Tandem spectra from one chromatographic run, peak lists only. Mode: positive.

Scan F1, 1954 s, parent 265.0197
mz,intensity
109.1345,6
159.1644,7
187.2024,5
191.1754,12
195.2259,6
203.1853,9
205.1483,14
207.2134,11
209.1263,9
219.1781,12
223.0941,17
223.9755,6
247.1387,100
248.1669,13

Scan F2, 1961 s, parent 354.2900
mz,intensity
103.0331,100
175.0829,69
267.0125,21
309.2328,4
336.2833,10
337.2229,36

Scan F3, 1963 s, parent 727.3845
mz,intensity
607.6150,3
629.6481,23
653.4917,7
654.3713,32
669.4117,100
670.3344,4
671.4520,3
682.5797,4
709.4841,8

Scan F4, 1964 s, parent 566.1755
mz,intensity
223.0772,7
281.1571,24
297.0845,15
298.9590,22
372.1029,9
436.2752,6
478.2901,6
503.1984,22
506.3437,6
520.4902,14
521.1366,100
547.7969,20
548.5272,40
549.7124,10

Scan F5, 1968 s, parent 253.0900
mz,intensity
122.9855,7
169.1133,6
177.1111,5
179.1617,4
189.1981,4
193.1455,20
194.9946,46
197.1453,7
207.2664,6
211.0194,80
211.8084,4
217.1238,18
235.2446,100
236.1907,5

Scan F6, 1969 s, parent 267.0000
mz,intensity
123.1536,12
155.1267,7
169.1052,16
179.0996,9
193.1858,11
203.1411,13
207.1197,12
209.0886,16
211.0793,38
221.1663,18
225.1795,12
231.1966,22
239.2386,7
249.1179,100

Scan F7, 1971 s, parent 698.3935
mz,intensity
221.0158,32
251.1612,27
369.1295,65
468.3322,43
491.3464,56
513.4849,29
600.6448,100
613.2992,39
617.3680,41
638.6821,31
640.6226,97
653.5417,55
680.6513,46
681.5643,35

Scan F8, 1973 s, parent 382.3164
mz,intensity
103.0478,100
175.1042,42
322.3579,4
337.3102,21
364.2612,20
365.2236,4

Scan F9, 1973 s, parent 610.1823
mz,intensity
149.0448,16
167.0553,3
221.0842,25
239.0947,12
266.9994,5
281.0512,17
285.0096,29
299.0616,19
344.9768,4
355.0698,100
400.9848,11
415.0364,10
418.9953,6

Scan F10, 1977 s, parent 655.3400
mz,intensity
353.0613,5
354.1981,7
355.2421,4
384.2080,4
391.1487,9
392.0818,23
393.0894,14
402.1930,4
447.1606,40
448.1715,89
449.1669,100
599.1376,5
625.3627,4
637.4768,6

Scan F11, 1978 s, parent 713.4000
mz,intensity
293.3206,15
450.8794,18
496.5367,58
572.5160,16
615.6541,45
632.4061,26
639.4902,18
650.5175,19
653.6241,38
654.8131,36
655.4430,100
668.4479,21
669.5594,19
695.5654,84

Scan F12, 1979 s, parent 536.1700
mz,intensity
147.0655,4
149.0450,47
167.0555,9
221.0844,11
223.0636,10
239.0952,6
281.0514,79
299.0620,100
326.9660,4
341.0179,11
344.9765,14
359.0288,16
415.0370,61
503.1071,11

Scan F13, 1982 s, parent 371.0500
mz,intensity
128.9761,18
147.0528,13
195.0300,24
241.1350,27
259.1248,56
269.0626,4
295.0377,13
311.0571,9
325.1406,6
328.9795,99
329.9803,4
353.0677,30
354.3466,5
355.0805,100

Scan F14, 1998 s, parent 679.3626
mz,intensity
381.2890,11
494.4672,23
533.4042,9
581.4673,9
605.3426,39
606.3082,100
618.8205,12
619.5978,11
620.6093,20
621.3815,59
623.4408,13
634.5939,14
661.4080,96
662.4439,14

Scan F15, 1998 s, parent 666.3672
mz,intensity
215.1431,3
223.0520,4
271.2059,7
279.1147,9
335.1772,10
433.1543,6
453.1230,9
509.1851,41
565.2482,12
621.3104,100

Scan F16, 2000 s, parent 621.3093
mz,intensity
215.0876,4
241.1805,8
271.1955,16
279.1103,6
335.1541,19
433.1546,19
453.1297,5
509.1989,43
565.2412,100
566.0355,4
621.3021,63

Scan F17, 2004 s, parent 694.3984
mz,intensity
184.1014,21
509.4211,19
529.2667,13
550.6200,15
551.5715,90
553.5219,14
613.5010,12
617.7249,12
621.3465,100
631.5977,21
649.5609,21
675.9236,42
676.6128,55
677.7311,25

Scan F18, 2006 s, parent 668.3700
mz,intensity
223.0516,4
279.1143,5
280.1176,5
336.1803,4
434.1578,5
435.1605,5
454.1251,5
455.1293,5
509.1855,4
510.1878,17
511.1905,27
567.2536,7
622.3126,12
623.3161,100

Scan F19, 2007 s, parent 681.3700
mz,intensity
496.4042,20
531.6758,9
537.5232,10
599.3801,10
618.7025,10
621.3055,62
622.4456,100
636.4842,27
639.3186,8
646.4594,20
649.6813,8
662.8174,9
663.4834,41
672.9278,11

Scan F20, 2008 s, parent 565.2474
mz,intensity
215.0903,4
241.1443,4
271.1877,11
279.1015,6
335.1453,18
453.1163,7
509.1964,100
509.9132,4

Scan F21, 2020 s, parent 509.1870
mz,intensity
223.1119,24
279.1511,15
397.1396,10
453.1542,100
453.9758,9

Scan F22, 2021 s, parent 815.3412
mz,intensity
116.9680,35
184.0732,100
185.0769,3
195.0358,95
630.5533,9

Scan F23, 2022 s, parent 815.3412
mz,intensity
183.9742,15
194.9284,100
628.6583,3
629.5667,21
630.6055,74
796.5648,6
797.5771,6

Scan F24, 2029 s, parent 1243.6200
mz,intensity
379.1111,8
453.2700,6
599.2341,9
621.5496,46
622.4212,100
623.4154,33
773.7941,8
1112.6886,7
1117.1802,10
1154.2860,7
1184.5640,5
1192.1168,10
1225.8018,26
1228.3831,8

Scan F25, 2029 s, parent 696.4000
mz,intensity
511.4268,11
598.6215,3
621.3073,100
622.2722,5
623.3926,9
651.2918,4
654.6689,5
678.5027,12

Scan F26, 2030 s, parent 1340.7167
mz,intensity
639.5663,5
719.3068,67
720.4230,100
844.5758,5
848.7493,5
893.5103,5
934.6394,9
1010.9645,7
1054.4449,10
1177.7971,7
1184.7057,7
1278.9680,13
1322.7240,15
1323.7233,14

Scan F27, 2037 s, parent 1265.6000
mz,intensity
643.3452,58
644.3435,100
645.3388,63

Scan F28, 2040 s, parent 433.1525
mz,intensity
215.1100,9
223.0432,7
244.9731,11
279.0946,26
321.0138,39
322.9044,7
335.1709,4
377.0866,100
377.7310,7
415.0694,3
433.1471,45

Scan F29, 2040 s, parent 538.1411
mz,intensity
104.1069,52
149.0449,76
151.0416,28
167.0549,22
281.0508,58
282.0509,28
283.0485,84
299.0619,88
300.0609,38
301.0589,100
343.0133,16
346.9750,26
361.0262,21
417.0349,75

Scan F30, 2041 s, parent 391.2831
mz,intensity
113.0725,40
148.9392,98
166.9375,21
260.9604,23
279.0828,100
373.3047,7

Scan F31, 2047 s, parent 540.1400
mz,intensity
284.1758,3
285.1477,3
407.4137,4
437.4481,3
459.5016,8
477.3399,23
480.1663,3
481.4329,4
494.4076,6
495.4338,23
505.4312,3
507.1772,15
521.6115,5
523.0565,100

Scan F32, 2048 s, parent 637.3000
mz,intensity
393.0864,7
525.1796,28
581.2424,100
637.3051,29

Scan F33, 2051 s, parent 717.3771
mz,intensity
345.3954,33
399.2067,41
416.0916,32
439.3378,29
532.5767,29
619.5787,100
629.4496,41
654.1328,42
659.4413,37
675.1580,51
682.5743,29
698.9956,36
699.7156,68
700.6317,69

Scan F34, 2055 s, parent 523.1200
mz,intensity
223.0302,41
224.0726,14
224.9825,24
281.0682,72
282.0729,41
283.0817,87
296.9875,35
298.0657,15
299.0097,59
299.9968,13
300.9960,31
477.3608,11
504.2876,18
505.1614,100

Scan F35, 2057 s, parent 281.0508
mz,intensity
104.9940,7
123.1203,6
161.1198,5
207.1074,6
211.1552,6
221.1734,48
223.0757,5
235.2267,11
238.1052,4
239.0923,6
245.1291,22
253.2317,5
263.1658,100
264.2213,8

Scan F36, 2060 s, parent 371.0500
mz,intensity
128.9713,19
146.9542,17
194.9640,25
241.0334,20
259.1127,62
268.2942,4
283.0850,4
294.9954,11
311.0212,9
325.2704,5
326.1890,4
328.9553,100
353.0656,25
354.9806,52

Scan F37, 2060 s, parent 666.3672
mz,intensity
223.0517,4
271.2057,7
279.1142,9
335.1768,9
433.1537,6
453.1222,9
509.1844,40
565.2476,12
621.3098,100

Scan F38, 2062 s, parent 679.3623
mz,intensity
184.0296,35
425.3046,19
549.4290,47
575.4503,19
579.2676,19
594.9807,31
611.1594,19
618.4713,22
619.4152,43
621.2429,40
623.7098,34
660.6512,42
661.4847,100
662.4852,45

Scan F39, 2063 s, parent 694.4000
mz,intensity
183.8886,64
468.1990,21
509.3449,24
551.5462,97
579.5066,18
613.4340,16
631.4392,31
633.3388,14
634.6588,16
636.4193,37
649.4086,20
675.6359,25
676.5658,100
677.5337,23

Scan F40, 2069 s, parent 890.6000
mz,intensity
361.3410,15
363.3703,36
385.1325,18
387.3353,19
591.6714,12
606.2064,33
705.7424,100
733.6365,13
803.6066,59
830.3461,18
832.6302,14
845.5726,17
872.5535,40
873.6392,12

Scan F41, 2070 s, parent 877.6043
mz,intensity
163.1116,9
207.1747,3
219.1740,100
336.1914,56
364.1866,22
396.2135,4
470.2277,6
498.2952,7
554.3578,8
660.3983,4

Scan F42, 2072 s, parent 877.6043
mz,intensity
219.0686,29
336.1238,9
364.1283,21
396.1425,35
470.1715,61
526.2590,12
554.3337,6
558.2352,37
576.2297,100
614.2865,10
632.2632,42
660.3569,9
688.3491,26
772.6295,11

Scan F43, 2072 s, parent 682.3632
mz,intensity
109.1013,5
337.0235,16
393.0861,21
469.1173,10
525.1791,44
581.2425,100
637.3022,10

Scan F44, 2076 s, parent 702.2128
mz,intensity
206.9667,6
223.0370,21
281.0836,8
297.1031,11
315.0529,9
355.0654,12
371.0861,41
429.0851,52
445.1072,95
463.0541,7
651.1993,11
667.1207,100
684.4254,7
685.4463,10

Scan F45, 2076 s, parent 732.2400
mz,intensity
184.0180,27
223.0439,20
355.1520,19
357.0894,24
371.1799,36
372.0906,24
373.0492,37
429.0689,40
430.1184,27
431.0942,80
445.1564,37
446.1647,34
447.1045,100
669.0643,89

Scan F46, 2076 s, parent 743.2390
mz,intensity
274.1780,21
379.2756,30
436.3607,18
497.3659,25
520.4731,19
539.3066,27
571.5410,23
645.6561,100
683.3929,54
684.5605,38
685.3071,27
692.5775,20
698.4561,48
725.3973,87

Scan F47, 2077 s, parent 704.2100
mz,intensity
184.0714,14
223.0423,12
357.1158,17
371.2312,12
372.1419,15
373.1168,21
429.2145,14
430.1819,17
431.1746,19
445.1230,29
446.2311,15
447.1151,52
669.1851,100
687.3340,9

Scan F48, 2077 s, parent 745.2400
mz,intensity
184.1313,33
210.2001,19
368.3397,37
375.4419,34
439.4457,31
483.2734,23
490.1582,50
606.6378,25
620.3876,21
643.5352,22
647.5856,48
685.5065,46
726.7098,66
727.7087,100

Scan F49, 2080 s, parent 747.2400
mz,intensity
184.0401,100
185.0144,20
332.2639,14
490.1702,15
524.1879,15
604.7775,12
606.6929,20
617.5057,12
649.6068,35
687.4430,13
688.4624,15
728.5070,19
729.6012,17
730.3987,12

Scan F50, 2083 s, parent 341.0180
mz,intensity
211.0054,5
253.2633,6
281.3106,16
283.2177,5
285.2859,5
295.1112,7
299.2414,5
304.3133,6
305.3017,35
322.2915,10
323.2879,100
324.3227,19
324.9880,59
325.9952,26

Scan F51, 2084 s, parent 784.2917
mz,intensity
100.1122,37
120.9661,4
155.0105,5
184.0732,100
185.0767,7
207.9980,18
577.5213,4
748.4293,6

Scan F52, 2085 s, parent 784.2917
mz,intensity
183.9685,54
207.8885,15
364.2332,22
421.2846,48
599.4901,100
643.0959,11
643.7576,37
686.6042,22
697.6641,11
724.7228,21
725.5280,30
748.4471,37
765.4073,13
766.4919,41

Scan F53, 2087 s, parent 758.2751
mz,intensity
184.0130,100
221.1353,7
281.0175,81
341.0317,17
355.0772,15
415.1058,6
429.1819,33
503.0870,85
573.5953,6
617.5687,12
698.5905,38
699.6456,9
739.8298,12
740.7896,21

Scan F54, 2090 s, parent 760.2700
mz,intensity
184.0119,100
281.1615,16
282.0247,11
283.0859,13
355.2006,18
429.1291,8
431.1948,14
503.2312,8
504.2050,16
505.1715,23
575.5768,39
619.7036,10
741.8959,11
742.8607,12

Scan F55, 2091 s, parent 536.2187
mz,intensity
147.0652,4
149.0448,62
167.0552,12
221.0840,12
223.0636,12
225.0425,4
239.0942,5
281.0512,85
299.0618,100
326.9644,6
341.0182,10
344.9761,27
359.0279,14
415.0367,48

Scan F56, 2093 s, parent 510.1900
mz,intensity
237.0792,100
238.0796,37
239.0757,77
313.0950,4

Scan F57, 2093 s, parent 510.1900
mz,intensity
237.0198,14
238.0028,6
239.0136,13
460.2220,4
461.0844,100
461.7277,4

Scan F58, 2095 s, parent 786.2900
mz,intensity
184.0634,52
601.5712,100
645.6168,7
669.0323,7
687.7535,9
698.7621,6
699.6262,6
722.6564,6
723.6522,6
726.6360,14
728.2970,5
767.5599,8
768.5988,25
769.4740,9

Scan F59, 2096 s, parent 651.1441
mz,intensity
341.3791,87
353.2068,37
355.1815,28
389.1391,31
445.1908,100
466.4073,26
489.1919,26
591.4919,26
595.2448,51
605.6453,42
606.5875,30
615.5322,29
632.7269,51
633.5843,81

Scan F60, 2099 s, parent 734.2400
mz,intensity
183.9879,96
357.1746,38
372.2095,23
373.1489,69
374.1031,45
375.1439,25
431.1166,91
432.1231,64
433.0827,65
446.2371,36
447.1693,84
448.1128,70
449.0949,83
671.2661,100

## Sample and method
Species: Mus musculus
Mass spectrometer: LTQ Orbitrap Velos
Study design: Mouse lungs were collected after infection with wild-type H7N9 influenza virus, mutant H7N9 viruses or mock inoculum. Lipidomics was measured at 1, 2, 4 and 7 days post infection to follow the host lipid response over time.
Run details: material: lung; time: 7 days; method: lipidomics LC-MS/MS positive mode, LTQ Orbitrap Velos
Project: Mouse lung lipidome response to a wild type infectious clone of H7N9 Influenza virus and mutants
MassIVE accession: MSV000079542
